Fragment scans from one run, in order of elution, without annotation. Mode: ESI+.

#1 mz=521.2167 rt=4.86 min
186.141 23
280.890 35
303.143 67
347.688 39
371.089 24
413.272 23
459.427 25
463.275 100
483.038 39
485.118 64
502.428 33
503.157 28
504.120 31
505.380 42

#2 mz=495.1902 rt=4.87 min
127.015 10
165.031 12
181.026 9
193.062 5
195.042 100
211.073 13
229.099 8
245.094 10
283.109 4
313.120 14
369.186 25
383.066 4
439.128 73
495.190 35

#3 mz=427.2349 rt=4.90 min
129.007 8
159.189 8
185.130 39
269.187 58
287.236 20
297.056 25
315.285 100
359.267 8
367.109 27
369.102 41
386.294 10
391.217 19
409.371 46
410.417 64

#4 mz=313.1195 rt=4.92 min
83.079 48
175.001 19
227.108 8
231.146 3
239.238 2
253.285 3
256.978 100
267.155 3
281.155 2
283.151 4
294.242 2
295.191 6

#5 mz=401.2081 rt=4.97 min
189.001 28
241.029 6
245.062 100
301.149 5
345.164 5

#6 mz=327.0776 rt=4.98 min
116.117 11
133.135 14
177.191 10
217.183 12
251.035 32
253.160 100
267.201 24
271.189 18
284.235 11
285.277 20
291.143 14
295.258 9
308.301 10
309.265 50

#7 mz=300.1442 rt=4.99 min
90.051 65
168.103 7
240.098 24
241.080 15
244.235 40
253.258 14
254.236 10
256.282 13
257.254 13
258.200 25
258.988 7
272.258 9
282.182 100
283.161 45

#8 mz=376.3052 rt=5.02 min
109.100 12
135.117 27
151.096 15
153.126 8
191.181 7
193.122 8
217.054 14
235.065 27
261.044 100
263.046 11
264.050 20
279.054 46
319.106 8
320.113 56

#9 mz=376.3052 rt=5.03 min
133.029 6
151.052 100
166.100 4
191.210 3
261.183 3
286.214 4
316.774 4
318.993 3
320.109 9
333.306 2
340.043 2
341.216 55
358.127 10
359.221 12

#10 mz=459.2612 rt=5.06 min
289.040 12
301.236 19
361.126 24
387.295 23
398.720 25
399.376 27
401.297 32
403.072 58
415.304 44
421.126 12
424.239 11
441.212 100
442.178 56
450.387 64

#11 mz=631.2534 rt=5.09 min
177.031 3
289.024 7
317.090 2
331.105 99
477.180 100
505.246 39
631.254 12

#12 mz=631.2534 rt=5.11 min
331.071 63
477.139 100
505.219 41

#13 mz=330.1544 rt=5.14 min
120.033 62
145.115 18
185.957 65
238.223 21
256.221 14
258.067 14
268.299 14
269.237 17
270.177 70
288.173 15
298.151 20
311.293 24
312.180 100
313.183 30

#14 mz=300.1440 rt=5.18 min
90.070 81
168.015 24
171.130 11
188.196 23
197.030 10
199.131 20
237.181 12
240.132 48
241.969 17
244.104 93
254.218 20
264.302 13
282.251 100
283.171 83

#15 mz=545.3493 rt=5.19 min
245.089 57
419.167 98
485.152 71
486.120 21
487.179 29
489.105 34
499.227 13
500.857 13
503.148 13
509.217 19
527.242 46
528.210 20
536.340 100
536.944 27

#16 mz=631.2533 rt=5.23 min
177.031 3
289.023 7
317.090 5
331.105 100
363.132 2
449.184 4
477.180 86
505.246 82
537.272 2
631.254 15

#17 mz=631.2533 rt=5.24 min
331.096 59
477.174 71
505.258 100

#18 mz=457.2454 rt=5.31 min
136.043 2
156.138 36
157.142 7
177.031 5
213.008 100
331.086 3
357.147 3
399.178 2
401.030 6

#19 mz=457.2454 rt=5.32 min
156.109 63
157.147 11
212.957 100
324.211 9
372.180 14
397.207 46
398.257 16
399.257 32
401.117 71
413.483 17
419.227 8
421.186 10
439.296 35
440.156 8

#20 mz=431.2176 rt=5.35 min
189.013 4
245.071 98
301.122 66
313.160 14
375.151 100
375.752 2
413.271 3

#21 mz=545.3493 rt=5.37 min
244.972 48
406.043 8
419.169 100
459.826 4
477.471 5
485.078 15
486.276 5
487.256 8
489.103 26
500.277 5
502.166 6
509.201 4
527.231 17
528.509 6

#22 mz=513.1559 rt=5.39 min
177.031 5
189.031 4
213.008 100
245.094 6
401.032 13
457.094 68
513.157 9

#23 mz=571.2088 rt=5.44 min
487.289 6
499.229 5
503.263 31
511.187 20
513.203 34
514.144 8
515.139 15
525.290 5
527.067 5
535.167 6
541.360 5
552.265 14
553.360 100
554.383 31

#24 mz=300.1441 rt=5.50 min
90.025 15
167.218 14
168.096 19
171.098 14
200.247 18
218.087 17
241.076 19
241.966 17
254.156 14
258.202 18
271.097 17
272.253 28
282.212 99
283.205 100

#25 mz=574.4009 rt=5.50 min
104.106 8
170.172 8
214.065 8
256.787 7
273.019 31
305.246 7
436.018 7
447.161 12
448.164 100
465.108 8
491.829 9
516.233 55
530.670 7
563.286 7

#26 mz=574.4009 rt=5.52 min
447.319 9
448.203 60
449.143 8
509.361 8
514.382 17
515.317 9
516.214 20
517.358 17
518.212 8
538.188 8
556.031 33
557.257 100
565.167 8
565.963 15

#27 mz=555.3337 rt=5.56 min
429.248 48
465.336 22
470.329 20
487.181 72
495.142 100
496.428 33
497.179 75
511.248 28
519.213 39
523.207 28
525.587 20
537.102 82
538.268 50
546.720 93

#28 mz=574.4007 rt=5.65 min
100.971 34
106.881 32
136.832 41
211.952 31
246.726 36
266.732 37
280.248 32
290.707 32
375.150 33
381.433 29
516.229 100
533.357 33

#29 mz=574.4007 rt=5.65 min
487.340 32
488.237 24
489.091 10
513.996 23
515.157 15
516.316 29
517.401 11
518.125 9
528.885 10
538.089 12
554.891 13
556.275 79
557.358 100
565.284 22

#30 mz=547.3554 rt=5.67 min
237.203 5
319.251 7
403.334 5
475.094 6
487.285 46
488.339 20
489.338 11
503.246 8
509.292 7
511.150 13
529.294 90
530.331 100
538.204 45
538.997 20

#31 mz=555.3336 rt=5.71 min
280.806 16
409.342 21
457.288 24
487.354 45
495.157 55
496.237 45
497.246 83
498.247 16
512.402 17
517.382 16
519.047 29
537.357 100
538.241 45
546.600 48

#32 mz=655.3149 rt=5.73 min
181.026 8
227.047 2
231.078 2
283.110 9
313.120 25
369.183 43
487.129 11
543.191 96
599.254 100
655.316 34

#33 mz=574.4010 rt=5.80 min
274.017 4
416.326 4
432.289 4
487.289 5
488.367 7
514.432 5
515.468 3
516.343 10
517.144 3
529.216 4
538.567 7
556.384 100
557.392 62
565.666 6

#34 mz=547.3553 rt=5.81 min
237.285 2
475.109 9
475.852 3
487.235 16
488.218 4
489.238 2
511.330 3
528.834 6
529.446 18
530.317 24
538.163 100
538.912 26

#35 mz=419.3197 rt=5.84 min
133.084 4
134.090 3
149.079 2
150.085 2
162.111 22
163.117 46
190.084 6
190.106 2
191.090 89
192.096 100
208.116 4
209.122 65
372.310 4
373.315 8

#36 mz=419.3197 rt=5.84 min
162.111 3
163.133 6
190.148 2
191.119 15
192.082 14
208.136 12
209.111 100
372.339 8
373.313 11
400.338 17
401.298 26

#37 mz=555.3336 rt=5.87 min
133.146 21
179.022 17
229.231 42
323.022 18
327.260 27
371.236 24
415.222 37
467.428 17
487.246 100
495.268 47
497.134 42
537.181 82
538.512 38
547.142 31

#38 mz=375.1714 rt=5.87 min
263.047 47
319.110 100
375.172 61

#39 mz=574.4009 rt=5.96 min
273.985 16
315.273 15
448.146 100
449.186 17
462.917 16
488.387 41
510.258 18
515.296 19
518.094 25
519.195 23
531.271 18
556.375 33
557.413 21
565.953 17

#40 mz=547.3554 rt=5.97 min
149.038 6
364.308 9
384.387 7
408.349 9
410.323 6
487.216 98
488.275 29
490.583 9
491.264 9
511.316 7
529.391 100
530.333 86
538.073 44
538.987 19

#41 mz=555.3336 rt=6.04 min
334.051 49
399.381 33
487.342 61
488.358 54
488.995 41
495.141 62
496.257 26
499.142 50
511.451 37
519.400 29
525.780 64
537.305 100
538.487 38
546.743 54

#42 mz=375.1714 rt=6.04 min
263.047 47
319.109 100
375.172 61

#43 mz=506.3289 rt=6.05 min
174.985 2
175.173 2
180.815 2
199.881 2
320.112 4
375.170 9
376.175 58
377.178 85
381.162 2
431.227 3
432.237 25
433.241 100
469.091 3
489.303 53

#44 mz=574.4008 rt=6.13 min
282.138 7
364.031 5
436.313 8
481.010 23
487.324 51
488.385 100
502.329 6
507.434 9
517.214 6
518.307 8
555.521 12
556.297 13
557.442 11
565.530 7

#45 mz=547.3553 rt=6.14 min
237.166 7
339.233 6
346.117 6
403.358 7
431.129 6
432.209 8
487.243 46
488.284 63
490.268 9
491.121 16
515.279 6
529.336 64
530.345 100
538.579 16

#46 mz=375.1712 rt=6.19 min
263.047 48
319.109 100
375.172 60

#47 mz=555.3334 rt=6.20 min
240.984 38
427.271 41
442.452 35
454.210 39
465.164 48
487.433 74
488.397 100
489.029 85
499.221 41
513.837 51
536.590 72
537.277 99
538.376 43
547.378 91

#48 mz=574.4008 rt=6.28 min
313.923 3
336.661 3
357.240 2
482.485 2
488.402 4
514.263 4
516.219 4
519.058 31
539.389 3
543.919 4
556.557 8
557.349 11
565.417 100
566.221 12

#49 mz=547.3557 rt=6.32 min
237.266 7
263.258 2
291.205 2
311.311 3
462.263 2
487.278 18
488.318 3
489.281 6
507.572 2
509.211 3
511.176 3
529.245 27
530.330 100
538.420 10

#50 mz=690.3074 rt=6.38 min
564.372 6
590.917 60
605.191 8
630.037 7
631.154 6
632.255 12
633.334 5
634.329 6
647.417 38
654.112 5
671.843 5
672.677 31
673.416 100
682.094 7

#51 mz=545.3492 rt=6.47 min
124.829 2
183.990 99
185.025 21
371.392 2
485.101 15
486.148 11
487.130 10
501.173 3
509.172 3
526.300 17
527.269 100
528.312 7
536.303 2

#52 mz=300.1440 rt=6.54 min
168.062 8
197.209 5
202.140 5
207.090 5
226.136 11
241.043 4
243.812 5
256.320 100
257.211 95
264.252 22
272.234 7
281.309 5
282.161 37
283.167 17

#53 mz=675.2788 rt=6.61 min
200.989 6
331.086 2
332.089 2
333.083 15
388.152 3
389.146 18
506.098 4
507.092 22
561.157 4
562.160 14
563.155 100
618.223 8
619.218 70
675.281 15

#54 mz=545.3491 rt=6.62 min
184.073 100
185.077 18
345.137 9
363.145 3
371.162 3
442.312 3
527.330 3

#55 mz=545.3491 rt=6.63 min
183.990 67
185.222 8
385.211 9
405.355 23
406.343 7
407.419 14
468.188 10
485.228 44
486.253 55
487.266 23
509.263 12
526.686 14
527.332 100
528.254 18

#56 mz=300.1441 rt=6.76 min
81.101 15
143.187 11
199.148 24
203.261 11
240.162 14
241.051 21
244.142 12
254.076 11
257.296 61
258.711 22
268.059 35
271.279 15
282.221 64
283.265 100

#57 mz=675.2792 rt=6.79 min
200.989 5
331.086 2
332.090 2
333.083 15
388.152 3
389.146 18
506.098 4
507.092 22
561.157 4
562.160 14
563.155 100
618.223 8
619.218 67
675.281 14

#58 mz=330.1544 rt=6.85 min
130.044 5
145.106 6
186.115 22
187.145 5
207.136 8
268.218 22
269.246 13
270.217 35
271.059 6
273.239 5
311.244 14
312.240 25
313.200 13
330.158 100

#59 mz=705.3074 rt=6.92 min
189.039 2
245.162 3
292.999 4
301.174 2
349.083 63
363.179 3
405.171 34
419.169 70
593.165 3
649.255 100
687.437 2

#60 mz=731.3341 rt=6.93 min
172.093 8
184.073 20
255.232 19
255.748 9
256.236 10
308.264 10
385.170 9
387.146 10
492.325 10
524.133 9
561.160 51
617.219 100
673.279 69
675.141 21

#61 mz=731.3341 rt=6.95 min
633.152 4
646.285 4
671.438 10
673.270 100
674.271 5
675.300 13
688.719 7
693.625 4
695.349 4
701.795 3
712.644 9
713.497 29
714.525 16
723.281 3

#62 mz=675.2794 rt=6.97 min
200.989 6
331.086 2
332.090 2
333.083 15
388.152 3
389.146 18
506.098 4
507.092 21
561.157 4
562.160 15
563.155 100
618.224 9
619.218 70
675.281 13

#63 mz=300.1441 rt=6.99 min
90.096 19
95.085 21
210.144 14
225.103 27
228.237 100
239.949 49
242.263 34
244.077 22
264.243 34
265.282 20
268.276 25
276.723 25
282.290 74
283.270 71

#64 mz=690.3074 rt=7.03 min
133.086 21
142.847 7
184.073 100
192.952 8
245.186 9
277.895 7
410.130 8
506.711 9
507.340 49
556.304 10
631.331 77
639.179 10
656.741 10
685.576 7

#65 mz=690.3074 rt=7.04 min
442.979 9
505.390 6
507.316 5
540.337 6
630.252 12
631.289 100
632.221 12
634.271 5
647.379 16
654.357 7
671.554 10
672.485 46
673.397 85
674.559 11

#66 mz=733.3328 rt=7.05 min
184.073 2
547.288 5
548.298 3
672.460 3
673.279 10
674.257 36
675.236 100
676.337 4
677.202 3
701.276 2
702.998 2
715.399 38
716.472 12

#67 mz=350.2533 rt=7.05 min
115.094 16
117.073 4
133.104 6
135.084 3
143.089 16
144.120 2
171.120 100
218.157 8
350.254 10

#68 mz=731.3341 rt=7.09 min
156.928 6
184.073 13
263.197 7
387.154 8
426.960 6
561.156 35
568.472 7
617.220 100
649.972 5
673.282 52
674.134 7
675.137 20
703.504 6

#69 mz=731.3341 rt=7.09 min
671.412 2
673.288 100
675.151 4
712.813 2
713.540 9
714.603 7

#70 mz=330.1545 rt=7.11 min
145.173 14
186.066 67
258.230 16
268.240 69
269.276 22
270.288 100
271.273 18
272.300 13
274.149 21
281.190 41
298.311 17
311.245 46
312.271 65
313.267 30

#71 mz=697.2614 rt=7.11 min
427.142 2
428.145 3
429.138 4
489.098 1
490.100 2
491.095 2
639.203 1
640.205 7
641.199 10
697.262 100

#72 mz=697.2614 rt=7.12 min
429.120 1
491.032 3
559.433 1
637.351 1
638.639 1
639.432 3
640.194 8
641.207 21
642.178 5
661.291 1
678.955 1
679.637 1
689.067 2
697.265 100

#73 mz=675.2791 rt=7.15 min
200.989 6
332.089 2
333.083 16
388.152 2
389.146 17
506.098 3
507.092 23
561.158 3
562.159 11
563.155 100
618.224 6
619.218 69
675.281 15

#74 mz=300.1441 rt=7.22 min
145.019 14
168.100 34
200.071 23
240.221 27
241.137 23
242.114 29
243.167 100
254.226 12
259.159 18
264.259 13
265.277 15
270.070 13
282.213 68
283.180 35

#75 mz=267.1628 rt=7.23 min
109.094 10
111.113 7
123.162 11
129.006 9
145.162 8
169.129 13
176.132 22
177.089 19
183.102 6
211.065 11
225.130 8
231.157 12
239.111 6
249.178 100

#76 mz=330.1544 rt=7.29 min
120.132 13
145.102 15
186.121 62
207.128 16
256.281 12
268.244 53
269.220 60
270.176 100
271.247 100
287.161 17
289.115 52
311.257 21
312.152 80
313.246 40

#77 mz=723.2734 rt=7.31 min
310.980 3
367.029 24
423.115 8
437.101 20
611.150 6
667.194 100
667.887 2
705.377 7
706.485 4

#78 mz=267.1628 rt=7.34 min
102.129 6
109.137 8
122.114 7
137.115 6
141.031 7
151.149 10
155.123 8
163.196 9
169.219 30
171.184 8
176.071 7
177.219 6
209.053 14
249.169 100

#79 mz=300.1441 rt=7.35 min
72.015 9
90.060 7
168.147 5
180.139 5
199.072 6
212.265 8
243.099 6
245.012 8
254.235 100
258.288 27
262.923 7
281.224 5
282.246 23
283.211 19

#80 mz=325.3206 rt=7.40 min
115.086 1
267.163 11
285.174 3
325.321 100

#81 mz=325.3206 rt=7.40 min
115.052 5
267.131 100
285.226 9
289.237 3
293.201 3
307.190 19
308.150 3

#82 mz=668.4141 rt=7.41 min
127.015 13
128.022 9
184.073 58
189.031 6
212.248 23
228.074 32
242.258 89
245.094 14
246.100 14
367.062 5
368.066 6
368.266 100
402.215 23
542.407 90

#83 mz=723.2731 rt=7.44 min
189.031 6
245.094 15
248.985 4
311.000 30
367.063 100
381.078 10
423.126 6
437.141 63
611.149 6
667.212 10
723.273 5

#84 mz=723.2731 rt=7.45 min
310.956 3
367.008 24
423.053 9
437.083 19
611.076 5
667.157 100
705.353 3

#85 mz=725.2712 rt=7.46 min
189.031 8
245.094 19
311.000 7
312.997 31
367.063 17
368.066 15
369.060 100
383.076 9
425.123 5
437.141 8
438.145 12
439.139 65
613.147 7
669.211 11

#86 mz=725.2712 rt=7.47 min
313.004 2
367.049 4
368.098 4
369.062 22
425.124 8
437.135 3
438.122 4
439.124 19
613.145 5
667.310 7
668.313 26
669.227 100

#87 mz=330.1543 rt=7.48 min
83.013 20
145.072 34
186.061 97
207.204 27
211.200 25
258.012 26
268.292 77
269.314 48
270.261 100
271.198 18
272.807 21
311.371 60
312.254 89
313.219 34

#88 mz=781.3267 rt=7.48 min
104.094 25
108.081 24
172.902 27
184.073 32
224.784 24
248.890 26
299.354 28
322.652 27
341.302 32
437.137 43
694.577 30
723.269 100

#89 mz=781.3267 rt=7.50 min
499.362 7
521.389 19
629.279 7
655.482 7
661.475 6
678.342 9
679.240 7
696.336 28
721.363 23
723.184 100
738.409 25
745.404 11
763.556 21
764.711 20

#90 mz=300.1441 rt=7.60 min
90.117 100
106.073 11
137.024 10
168.143 11
180.156 9
206.155 9
239.830 15
243.189 9
244.193 17
245.243 9
258.983 9
268.285 61
282.291 66
283.176 44

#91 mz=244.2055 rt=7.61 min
82.938 5
133.093 5
146.185 9
148.086 7
172.073 6
181.138 16
182.120 6
198.021 5
202.130 13
213.126 14
215.994 30
226.120 100
227.155 54
230.251 12

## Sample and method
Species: Homo sapiens
Instrument: LTQ Velos ETD
Method: lipidomics LC-MS/MS positive mode
Material: cerebrospinal fluid
Clinical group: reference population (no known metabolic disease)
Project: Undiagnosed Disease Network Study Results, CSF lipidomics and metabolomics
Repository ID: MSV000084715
